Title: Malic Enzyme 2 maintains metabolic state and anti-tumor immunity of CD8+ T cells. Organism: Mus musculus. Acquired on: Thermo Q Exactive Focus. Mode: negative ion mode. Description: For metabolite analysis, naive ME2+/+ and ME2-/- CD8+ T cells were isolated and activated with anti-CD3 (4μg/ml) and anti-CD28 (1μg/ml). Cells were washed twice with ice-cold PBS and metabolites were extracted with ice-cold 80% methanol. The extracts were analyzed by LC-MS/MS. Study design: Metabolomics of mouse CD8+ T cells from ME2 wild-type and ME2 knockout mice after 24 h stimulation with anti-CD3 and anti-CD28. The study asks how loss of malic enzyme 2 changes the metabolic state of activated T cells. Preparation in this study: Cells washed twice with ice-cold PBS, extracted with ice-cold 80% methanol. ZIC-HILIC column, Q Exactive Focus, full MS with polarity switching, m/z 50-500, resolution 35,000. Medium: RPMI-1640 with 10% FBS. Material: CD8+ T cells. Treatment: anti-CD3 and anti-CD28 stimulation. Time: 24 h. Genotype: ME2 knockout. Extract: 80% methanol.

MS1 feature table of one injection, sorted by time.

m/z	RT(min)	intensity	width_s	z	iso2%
682.975	15.23	6.6e5	13	-	-
908.522	15.23	6.0e5	18	-	-
304.950	15.23	5.4e5	31	-	-
807.991	15.23	4.9e5	16	-	-
117.258	15.23	4.9e5	26	-	-
792.986	15.23	4.6e5	14	-	-
702.028	15.24	1.7e6	22	-	-
772.994	15.24	1.6e6	37	-	-
961.002	15.24	1.3e6	10	2	-
669.480	15.24	1.2e6	18	-	-
970.995	15.24	1.0e6	23	-	-
100.334	15.24	7.6e5	27	-	-
427.010	15.24	6.5e5	15	-	-
115.040	15.24	6.4e5	27	-	-
839.047	15.24	6.0e5	7	-	-
760.971	15.24	6.0e5	9	-	-
763.966	15.24	5.9e5	17	-	-
764.974	15.24	5.1e5	10	-	-
306.021	15.24	4.7e5	18	-	-
129.006	15.24	4.6e5	22	-	-
686.019	15.26	1.8e6	13	2	-
854.996	15.26	1.7e6	22	-	-
826.018	15.26	1.4e6	21	2	-
340.991	15.26	9.1e5	32	-	-
967.969	15.26	8.0e5	17	-	-
814.498	15.26	7.4e5	10	-	-
373.003	15.26	4.7e5	7	-	-
973.030	15.28	2.1e6	11	2	-
813.996	15.28	1.8e6	11	-	-
914.988	15.28	1.8e6	19	-	-
955.990	15.28	1.5e6	14	2	-
838.501	15.28	1.3e6	14	-	-
867.018	15.28	1.2e6	22	-	-
744.014	15.28	1.2e6	15	-	-
82.111	15.28	1.1e6	33	-	-
511.028	15.28	7.8e5	9	-	-
831.037	15.28	7.7e5	8	-	-
422.994	15.28	6.9e5	30	-	-
966.022	15.28	6.7e5	23	-	-
412.993	15.28	6.0e5	24	-	-
691.493	15.28	5.8e5	10	-	-
621.026	15.28	5.3e5	8	-	-
106.784	15.28	4.1e5	13	-	-
657.500	15.30	2.2e6	35	-	-
920.550	15.30	1.9e6	15	2	-
843.018	15.30	1.8e6	7	-	-
802.016	15.30	1.7e6	6	-	-
908.021	15.30	1.7e6	5	-	-
88.561	15.30	1.6e6	27	-	-
920.003	15.30	1.4e6	21	-	-
838.546	15.30	1.4e6	11	-	-
961.551	15.30	1.4e6	16	-	-
884.019	15.30	1.4e6	21	2	-
885.966	15.30	1.3e6	8	-	-
73.000	15.30	1.3e6	37	-	-
797.545	15.30	1.1e6	17	-	-
73.030	15.30	1.0e6	122	-	-
97.672	15.30	9.4e5	21	-	-
143.024	15.30	9.2e5	10	-	-
756.041	15.30	9.2e5	27	-	-
70.449	15.30	8.1e5	33	-	-
539.023	15.30	6.9e5	23	-	-
948.981	15.30	6.4e5	7	-	-
856.972	15.30	6.2e5	17	-	-
79.561	15.30	6.1e5	27	-	-
688.974	15.30	5.9e5	10	-	-
76.256	15.30	5.7e5	10	-	-
88.672	15.30	3.7e5	14	-	-
785.015	15.32	1.8e6	6	-	-
504.997	15.32	1.5e6	8	-	-
823.009	15.32	1.3e6	29	-	-
403.001	15.32	1.2e6	19	-	-
703.012	15.32	1.2e6	5	-	-
592.030	15.32	1.1e6	30	-	-
966.961	15.32	9.8e5	23	-	-
388.023	15.32	9.7e5	35	-	-
938.975	15.32	6.4e5	26	-	-
674.981	15.32	6.4e5	27	-	-
954.041	15.32	6.1e5	15	-	-
830.950	15.32	3.5e5	8	-	-
141.022	15.34	2.2e6	22	-	-
649.011	15.34	2.1e6	6	-	-
567.007	15.34	2.0e6	7	-	-
710.481	15.34	1.9e6	18	-	-
485.004	15.34	1.7e6	8	-	-
673.993	15.34	1.5e6	23	-	-
792.485	15.34	1.3e6	23	-	-
141.027	15.34	9.8e5	33	-	-
141.025	15.34	8.4e5	34	-	-
813.017	15.34	8.2e5	10	-	-
141.029	15.34	8.1e5	26	-	-
672.972	15.34	7.4e5	10	-	-
96.757	15.34	5.0e5	3	-	-
140.976	15.34	4.4e5	23	-	-
836.978	15.34	4.3e5	5	-	-
722.462	15.34	4.2e5	9	-	-
127.997	15.34	3.6e5	7	-	-
586.975	15.36	1.3e6	32	-	-
884.958	15.36	1.1e6	8	-	-
590.969	15.36	1.1e6	3	-	-
138.020	15.36	6.2e5	26	-	-
320.998	15.36	6.0e5	9	-	-
171.028	15.36	3.6e5	7	-	-
221.031	15.38	1.7e6	5	-	-
598.956	15.38	1.5e6	5	-	-
314.969	15.38	8.6e5	14	-	-
639.958	15.38	8.0e5	3	-	-
600.972	15.38	6.1e5	6	-	-
504.944	15.38	5.5e5	14	-	-
84.991	15.38	4.3e5	13	-	-
337.237	15.38	3.8e5	3	-	-
434.949	15.40	1.3e6	6	-	-
516.953	15.40	9.7e5	6	-	-
232.966	15.40	7.0e5	8	-	-
338.999	15.40	6.1e5	10	-	-
156.991	15.40	5.3e5	14	-	-
508.940	15.40	4.8e5	4	-	-
421.003	15.40	4.8e5	5	-	-
426.936	15.40	4.2e5	4	-	-
354.962	15.40	3.3e5	5	-	-
362.973	15.40	2.9e5	5	-	-
280.969	15.40	2.6e5	10	-	-
281.481	15.40	2.6e5	12	-	-
344.959	15.40	2.5e5	5	-	-
525.942	15.40	2.4e5	7	-	-
146.966	15.42	1.4e6	18	-	-
172.958	15.42	1.1e6	9	-	-
352.946	15.42	1.0e6	8	-	-
201.021	15.42	9.1e5	34	-	-
527.972	15.42	4.1e5	11	-	-
392.939	15.42	3.9e5	8	-	-
258.987	15.42	3.9e5	15	-	-
503.960	15.42	3.8e5	15	-	-
304.940	15.42	3.8e5	9	-	-
322.968	15.42	3.0e5	96	-	-
164.957	15.42	2.8e5	12	-	-
278.933	15.42	2.6e5	24	-	-
474.942	15.42	2.5e5	7	-	-
358.945	15.42	2.1e5	12	-	-
190.955	15.42	2.0e5	10	-	-
142.013	15.42	1.9e5	4	-	-
458.911	15.42	1.9e5	9	-	-
182.989	15.42	1.9e5	62	-	-
540.914	15.42	1.8e5	5	-	-
444.964	15.42	1.4e5	5	-	-
215.052	15.42	1.3e5	10	-	-
270.943	15.44	8.6e5	21	-	-
198.966	15.44	3.4e5	14	-	-
376.908	15.44	2.9e5	19	-	-
262.956	15.44	2.5e5	16	-	-
251.962	15.44	2.3e5	8	-	-
216.929	15.44	2.0e5	87	-	-
404.971	15.44	1.8e5	11	-	-
198.918	15.44	1.7e5	28	-	-
251.470	15.44	1.7e5	17	-	-
178.981	15.44	1.4e5	11	-	-
481.979	15.46	6.3e5	19	-	-
482.963	15.46	6.1e5	18	-	-
242.080	15.46	5.2e5	27	-	-
240.948	15.46	4.3e5	26	-	-
144.976	15.46	3.4e5	19	-	-
263.476	15.46	3.2e5	10	-	-
202.027	15.46	2.8e5	16	-	-
347.887	15.46	1.9e5	11	-	-
367.883	15.46	1.7e5	12	1	-
216.977	15.46	1.4e5	24	-	-
244.964	15.46	1.4e5	7	-	-
306.920	15.46	1.4e5	7	-	-
670.757	15.46	1.3e5	10	-	-
168.043	15.49	6.6e5	20	-	-
256.996	15.49	5.9e5	128	-	-
162.960	15.49	5.6e5	52	-	-
310.936	15.49	4.9e5	26	-	-
76.970	15.51	1.2e6	13	-	-
115.040	15.51	5.4e5	8	-	-
402.996	15.51	2.1e5	19	-	-
228.932	15.53	8.4e5	53	-	-
271.473	15.53	4.5e5	18	-	-
334.897	15.53	4.3e5	40	-	-
188.940	15.53	2.9e5	47	-	-
294.904	15.53	2.8e5	39	-	-
304.902	15.53	1.4e5	61	-	-
505.990	15.54	6.2e5	38	-	-
521.985	15.54	5.7e5	23	-	-
440.862	15.54	1.8e5	21	-	-
436.846	15.54	1.5e5	25	-	-
133.015	15.56	1.7e6	71	-	-
172.958	15.56	8.2e5	5	-	-
370.874	15.56	1.8e5	32	-	-
400.869	15.57	4.6e5	22	-	-
442.018	15.57	4.2e5	24	-	-
268.925	15.57	3.3e5	41	-	-
100.986	15.57	2.8e5	28	-	-
543.967	15.57	2.5e5	17	-	-
826.078	15.57	2.0e5	6	-	-
196.929	15.57	1.9e5	36	-	-
83.025	15.59	6.1e5	13	-	-
191.020	15.59	5.9e5	13	-	-
115.004	15.59	2.6e5	105	-	-
506.834	15.59	1.8e5	12	-	-
